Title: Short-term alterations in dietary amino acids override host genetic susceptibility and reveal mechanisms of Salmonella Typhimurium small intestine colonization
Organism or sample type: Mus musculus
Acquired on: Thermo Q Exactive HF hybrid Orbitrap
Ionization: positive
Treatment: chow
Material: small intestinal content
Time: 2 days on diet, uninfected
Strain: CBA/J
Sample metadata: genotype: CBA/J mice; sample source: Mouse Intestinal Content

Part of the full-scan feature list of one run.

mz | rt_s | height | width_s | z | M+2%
159.0765 | 491 | 3.4e6 | 4 | 1 | -
221.1132 | 491 | 1.6e6 | 5 | - | -
682.3639 | 491 | 1.2e6 | 5 | 2 | -
616.2934 | 491 | 7.4e5 | 7 | - | -
758.3674 | 491 | 7.3e5 | 5 | 1 | -
508.2765 | 491 | 4.9e5 | 6 | - | -
796.9571 | 492 | 6.5e5 | 6 | - | -
243.1452 | 492 | 5.8e5 | 6 | - | -
239.1389 | 492 | 9.1e5 | 8 | - | -
322.1430 | 493 | 2.9e6 | 7 | 1 | 5
796.4556 | 493 | 6.5e5 | 6 | - | -
430.1931 | 493 | 6.1e5 | 7 | 1 | -
375.1915 | 493 | 1.2e6 | 5 | - | -
632.3417 | 493 | 5.3e5 | 6 | - | -
205.0819 | 493 | 4.3e5 | 5 | - | -
473.3081 | 493 | 6.4e5 | 5 | - | -
351.1596 | 493 | 4.8e5 | 7 | 1 | -
419.7318 | 494 | 8.1e5 | 6 | 2 | -
462.2191 | 494 | 5.9e5 | 8 | - | -
352.1171 | 494 | 5.9e5 | 6 | - | -
254.1247 | 494 | 5.9e5 | 6 | 1 | -
272.0876 | 494 | 5.6e5 | 6 | 1 | -
388.2187 | 494 | 5.1e5 | 4 | 1 | -
261.1193 | 494 | 4.3e5 | 7 | - | -
751.3565 | 494 | 1.5e6 | 5 | 1 | -
260.1968 | 494 | 1.2e6 | 6 | 1 | -
631.8401 | 494 | 7.3e5 | 5 | - | -
373.1716 | 494 | 5.9e5 | 5 | - | -
153.1023 | 494 | 4.7e5 | 6 | - | -
505.3110 | 495 | 1.5e6 | 5 | 2 | -
751.8580 | 495 | 1.3e6 | 6 | - | -
678.3817 | 495 | 1.0e6 | 6 | - | -
274.1032 | 495 | 2.0e6 | 6 | 1 | -
109.0283 | 495 | 8.8e5 | 5 | - | -
709.3511 | 495 | 3.4e6 | 5 | 1 | 7
357.1389 | 495 | 3.3e6 | 4 | 1 | 3
465.2079 | 495 | 1.9e6 | 5 | 1 | 3
735.2525 | 495 | 1.8e6 | 5 | 1 | -
263.1237 | 495 | 1.6e6 | 7 | 1 | -
81.0340 | 495 | 1.2e6 | 4 | 1 | -
249.1081 | 496 | 3.0e6 | 5 | 1 | -
345.1767 | 496 | 7.3e5 | 6 | 1 | -
127.0389 | 496 | 7.1e5 | 6 | - | -
564.2133 | 496 | 6.0e5 | 5 | 1 | -
290.1345 | 496 | 4.6e5 | 10 | - | -
514.3235 | 496 | 8.7e5 | 12 | - | -
294.1811 | 496 | 8.2e5 | 5 | 1 | -
162.0761 | 496 | 3.4e6 | 8 | 1 | -
145.1194 | 496 | 6.4e5 | 5 | - | -
144.0656 | 496 | 5.3e5 | 7 | - | -
302.1709 | 497 | 1.3e6 | 4 | - | -
535.2721 | 497 | 6.2e5 | 5 | - | -
536.2185 | 497 | 1.9e6 | 4 | 1 | 6
545.3040 | 497 | 1.3e6 | 4 | 1 | -
322.1495 | 497 | 1.2e6 | 4 | 1 | -
219.0976 | 497 | 6.4e5 | 5 | - | -
228.1707 | 497 | 5.7e5 | 6 | - | -
362.1554 | 498 | 8.5e5 | 6 | - | -
85.0288 | 498 | 5.5e5 | 5 | - | -
269.1607 | 498 | 3.3e6 | 5 | 1 | -
331.1609 | 498 | 7.6e5 | 12 | - | -
365.1052 | 498 | 6.6e5 | 13 | - | -
238.1550 | 498 | 1.8e6 | 5 | 1 | -
415.1821 | 498 | 1.3e6 | 5 | 1 | 9
301.1505 | 498 | 4.7e5 | 14 | - | -
686.2623 | 499 | 5.3e5 | 5 | 1 | -
449.1876 | 499 | 7.5e5 | 6 | 1 | -
219.1340 | 500 | 2.2e6 | 5 | 1 | -
731.3197 | 500 | 9.0e5 | 5 | 1 | 8
473.1764 | 500 | 4.5e5 | 7 | 1 | -
110.0712 | 500 | 1.0e6 | 6 | 1 | -
177.0870 | 501 | 1.3e6 | 6 | 1 | -
471.2195 | 501 | 1.1e6 | 5 | 1 | -
720.4033 | 501 | 1.0e6 | 5 | 1 | 9
698.3207 | 501 | 5.5e5 | 4 | 2 | -
454.2483 | 501 | 5.6e5 | 10 | - | -
474.2920 | 501 | 4.8e5 | 5 | 1 | -
348.1398 | 502 | 1.9e6 | 6 | - | -
178.0710 | 502 | 5.6e5 | 5 | - | -
137.6099 | 503 | 1.7e6 | 4 | - | -
205.0819 | 503 | 3.0e6 | 6 | 1 | -
274.2122 | 503 | 2.5e6 | 6 | 1 | -
318.1293 | 503 | 1.7e6 | 6 | 1 | -
114.1025 | 503 | 5.9e5 | 4 | - | -
453.2452 | 503 | 2.8e6 | 10 | - | -
231.0974 | 503 | 2.3e6 | 6 | 1 | -
260.1967 | 503 | 2.1e6 | 5 | 1 | -
708.8768 | 503 | 1.8e6 | 5 | 2 | -
187.0713 | 503 | 1.4e6 | 7 | - | -
340.1976 | 503 | 1.3e6 | 6 | - | -
359.1556 | 503 | 1.0e6 | 4 | - | -
223.1439 | 503 | 6.5e5 | 5 | - | -
375.1867 | 503 | 6.8e5 | 8 | - | -
908.4463 | 504 | 2.6e6 | 8 | 1 | 13
152.1243 | 504 | 3.2e6 | 2 | 1 | -
529.2613 | 504 | 7.3e5 | 6 | - | -
277.1028 | 504 | 3.7e6 | 6 | 1 | -
259.0923 | 504 | 7.8e5 | 9 | 1 | -
709.8797 | 504 | 5.4e5 | 6 | - | -
543.2406 | 505 | 7.4e5 | 5 | 1 | -
334.1604 | 505 | 5.5e5 | 4 | - | -
461.2349 | 505 | 4.8e5 | 6 | - | -
354.2131 | 505 | 5.0e5 | 4 | - | -
203.1502 | 505 | 1.8e6 | 6 | 1 | -
325.1126 | 505 | 4.4e5 | 6 | - | -
365.2391 | 506 | 2.9e6 | 4 | 1 | -
416.2363 | 506 | 7.6e5 | 4 | - | -
244.1779 | 506 | 7.3e5 | 6 | 1 | -
338.2201 | 506 | 4.7e5 | 3 | - | -
382.1697 | 506 | 4.6e5 | 4 | - | -
151.1537 | 506 | 9.4e5 | 6 | 2 | -
304.2502 | 506 | 7.3e5 | 4 | - | -
361.1530 | 506 | 6.6e5 | 6 | - | -
152.6275 | 506 | 1.7e6 | 5 | 2 | -
152.0995 | 506 | 8.9e5 | 5 | 2 | -
324.1299 | 506 | 4.9e5 | 6 | - | -
199.1439 | 506 | 4.7e5 | 3 | - | -
218.1135 | 506 | 3.5e6 | 5 | - | -
152.6256 | 506 | 7.0e5 | 4 | - | -
151.1517 | 506 | 5.1e5 | 5 | - | -
72.0807 | 506 | 4.7e5 | 3 | - | -
153.1291 | 506 | 4.6e5 | 3 | - | -
448.1740 | 506 | 4.5e5 | 2 | - | -
152.1310 | 506 | 4.3e5 | 4 | - | -
134.0447 | 507 | 2.9e6 | 1 | - | -
128.6226 | 507 | 6.9e5 | 3 | - | -
721.2365 | 507 | 5.5e5 | 3 | - | -
75.5594 | 507 | 5.5e5 | 5 | - | -
230.1863 | 507 | 4.3e5 | 5 | - | -
403.1932 | 507 | 1.2e6 | 6 | - | -
200.1882 | 507 | 6.9e5 | 5 | - | -
384.1674 | 507 | 4.6e5 | 3 | - | -
258.1685 | 507 | 4.4e5 | 6 | - | -
199.1440 | 507 | 4.2e5 | 3 | - | -
303.2410 | 507 | 7.9e5 | 5 | - | -
288.1011 | 507 | 4.8e5 | 5 | - | -
317.1453 | 508 | 2.2e6 | 6 | 1 | -
362.1553 | 508 | 8.6e5 | 7 | 1 | -
233.1131 | 508 | 6.3e5 | 6 | - | -
230.1135 | 508 | 4.8e5 | 5 | - | -
434.1878 | 508 | 6.5e5 | 6 | 1 | -
151.6358 | 508 | 4.3e5 | 2 | - | -
357.1388 | 508 | 1.9e6 | 5 | 1 | -
536.2183 | 508 | 1.4e6 | 4 | - | -
405.1613 | 508 | 1.1e6 | 6 | 1 | -
515.3298 | 508 | 1.1e6 | 7 | 1 | -
109.0283 | 508 | 6.7e5 | 4 | - | -
487.3234 | 508 | 4.6e5 | 3 | - | -
735.2524 | 509 | 1.7e6 | 5 | 1 | -
187.0713 | 509 | 1.4e6 | 3 | 1 | -
817.3469 | 509 | 9.6e5 | 5 | 1 | -
533.2199 | 509 | 6.1e5 | 6 | 1 | -
304.2505 | 509 | 5.6e5 | 2 | - | -
151.6341 | 509 | 5.2e5 | 6 | - | -
632.2883 | 509 | 4.7e5 | 5 | - | -
195.0863 | 509 | 2.7e6 | 4 | - | -
88.0397 | 509 | 9.6e5 | 2 | - | -
81.0340 | 509 | 8.6e5 | 4 | - | -
184.1081 | 509 | 9.5e5 | 6 | - | -
379.1278 | 509 | 7.1e5 | 9 | - | -
331.2337 | 509 | 6.9e5 | 4 | 1 | -
247.1288 | 509 | 4.6e5 | 5 | - | -
205.1013 | 509 | 4.2e5 | 3 | - | -
180.0866 | 509 | 2.5e6 | 6 | 1 | -
373.1715 | 509 | 1.4e6 | 18 | - | -
349.1351 | 509 | 5.7e5 | 13 | - | -
375.1688 | 510 | 1.1e6 | 5 | - | -
186.0873 | 510 | 1.0e6 | 5 | 1 | -
278.1345 | 510 | 6.6e5 | 6 | - | -
294.1811 | 510 | 6.0e5 | 4 | 1 | -
218.1863 | 510 | 4.7e5 | 7 | - | -
379.1208 | 510 | 3.0e6 | 6 | 1 | -
287.1348 | 510 | 1.8e6 | 4 | 1 | -
402.2457 | 510 | 1.1e6 | 4 | - | -
116.0341 | 510 | 7.9e5 | 5 | - | -
493.7793 | 510 | 5.2e5 | 4 | - | -
989.4869 | 510 | 5.0e5 | 4 | - | -
600.3712 | 510 | 4.5e5 | 4 | 1 | -
88.0397 | 510 | 1.2e6 | 4 | - | -
234.0971 | 510 | 1.1e6 | 13 | 1 | -
476.1608 | 510 | 5.6e5 | 6 | - | -
707.3566 | 510 | 5.5e5 | 4 | 1 | -
135.0481 | 510 | 4.5e5 | 5 | - | -
417.2704 | 510 | 4.4e5 | 6 | 1 | -
205.0819 | 510 | 2.3e6 | 1 | - | -
575.2800 | 510 | 1.8e6 | 4 | 2 | -
252.1076 | 510 | 1.7e6 | 11 | 1 | 8
286.1131 | 510 | 4.7e5 | 5 | - | -
419.1767 | 510 | 4.6e5 | 9 | - | -
360.1402 | 510 | 4.4e5 | 8 | - | -
356.1925 | 511 | 5.9e5 | 7 | - | -
401.1769 | 511 | 4.4e5 | 5 | - | -
317.2182 | 511 | 1.9e6 | 6 | 1 | -
329.1565 | 511 | 1.8e6 | 6 | - | -
418.1719 | 511 | 6.2e5 | 5 | - | -
469.2403 | 511 | 5.4e5 | 6 | - | -
238.0379 | 511 | 1.0e6 | 6 | 1 | -
258.1084 | 511 | 4.9e5 | 5 | - | -
305.1242 | 511 | 4.3e5 | 6 | - | -
576.2830 | 511 | 4.3e5 | 4 | 2 | -
